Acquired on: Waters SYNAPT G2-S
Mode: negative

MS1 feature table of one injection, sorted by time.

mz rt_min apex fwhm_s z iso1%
238.9297 13.06 1.9e2 26 - -
217.8529 13.06 1.8e2 24 - -
118.9317 13.06 1.5e2 10 - -
327.1781 13.06 1.2e2 13 - -
552.4956 13.06 1.2e2 17 - -
844.5389 13.06 1.0e2 9 - -
437.3261 13.07 1.8e2 5 - -
285.1149 13.07 1.6e2 44 - -
277.0667 13.07 1.5e2 22 - -
779.5106 13.09 2.0e2 36 - -
183.0110 13.09 1.9e2 25 - -
396.2489 13.09 1.8e2 15 - -
383.3161 13.09 1.8e2 17 - -
272.8872 13.09 1.4e2 19 - -
653.4599 13.09 1.2e2 11 - -
148.0527 13.09 1.2e2 19 - -
222.8718 13.09 1.1e2 9 - -
697.4857 13.09 9.6e1 13 - -
307.1564 13.09 9.4e1 9 - -
146.9384 13.11 1.8e2 7 - -
290.9486 13.11 1.5e2 11 - -
167.0327 13.11 1.4e2 14 - -
341.1919 13.11 1.2e2 9 - -
655.4275 13.11 1.1e2 6 - -
371.2420 13.11 1.1e2 13 - -
238.9337 13.13 1.7e2 9 - -
161.9672 13.13 9.3e1 9 - -
653.5013 13.14 2.6e2 8 - -
230.9960 13.14 1.3e2 9 - -
381.1692 13.14 1.0e2 14 - -
154.0134 13.14 9.2e1 9 - -
347.2606 13.14 8.7e1 10 - -
196.8686 13.16 1.6e2 19 - -
343.2104 13.16 1.2e2 17 - -
838.5880 13.16 1.0e2 9 - -
327.2519 13.19 2.3e2 17 - -
367.2300 13.19 1.9e2 11 - -
426.8340 13.19 1.4e2 9 - -
219.1760 13.19 1.3e2 12 - -
867.5084 13.19 1.2e2 15 - -
772.5299 13.19 1.1e2 10 - -
749.5122 13.19 1.0e2 10 - -
640.4847 13.19 1.0e2 7 - -
288.9907 13.19 9.6e1 12 - -
353.2161 13.19 7.7e1 18 - -
558.3367 13.19 7.4e1 7 - -
429.2852 13.21 1.8e2 8 - -
465.3081 13.21 1.7e2 11 - -
146.9824 13.21 1.2e2 22 - -
318.9094 13.21 1.1e2 10 - -
922.6063 13.22 2.6e2 13 1 46
186.9280 13.22 2.0e2 14 - -
239.8351 13.22 1.3e2 11 - -
377.1603 13.22 1.1e2 9 - -
641.4256 13.24 1.3e2 16 - -
494.8167 13.24 1.2e2 40 - -
593.3281 13.26 2.0e2 9 - -
256.8443 13.26 2.0e2 15 - -
281.2477 13.26 1.5e2 20 - -
182.9498 13.26 1.5e2 24 - -
138.9116 13.26 1.4e2 6 - -
805.6276 13.26 1.3e2 8 - -
427.1767 13.26 1.3e2 7 - -
178.0506 13.26 7.5e1 8 - -
310.1757 13.27 2.2e2 31 - -
200.8572 13.27 1.8e2 36 - -
186.1149 13.29 2.1e2 7 - -
398.2266 13.29 1.6e2 12 - -
306.9160 13.29 1.5e2 12 - -
341.0017 13.29 1.5e2 20 - -
465.2106 13.29 1.4e2 12 - -
435.3072 13.29 1.0e2 5 - -
195.0626 13.31 2.3e2 9 - -
639.4861 13.31 1.9e2 11 - -
791.5983 13.31 8.9e1 5 - -
778.5021 13.33 2.0e2 9 - -
222.8404 13.33 1.8e2 11 - -
138.9095 13.33 1.6e2 7 - -
181.0020 13.33 1.1e2 6 - -
241.2156 13.33 1.0e2 7 - -
555.3490 13.33 9.7e1 10 - -
379.2632 13.33 9.2e1 11 - -
196.0242 13.34 2.1e2 8 - -
338.2068 13.34 1.6e2 6 - -
806.6243 13.34 1.4e2 9 - -
264.8561 13.36 2.6e2 20 - -
467.4074 13.36 2.1e2 10 - -
710.5607 13.36 1.9e2 26 - -
696.5499 13.36 1.9e2 9 - -
444.3045 13.36 1.9e2 12 - -
341.1090 13.36 1.7e2 20 - -
426.8287 13.36 1.1e2 14 - -
597.3967 13.36 9.0e1 5 - -
904.5992 13.36 7.3e1 6 - -
489.2123 13.38 2.7e2 7 - -
836.5764 13.38 2.4e2 25 1 75
593.3279 13.38 2.0e2 11 - -
776.5053 13.38 1.5e2 10 - -
421.1853 13.38 1.1e2 7 - -
832.5030 13.38 7.7e1 8 - -
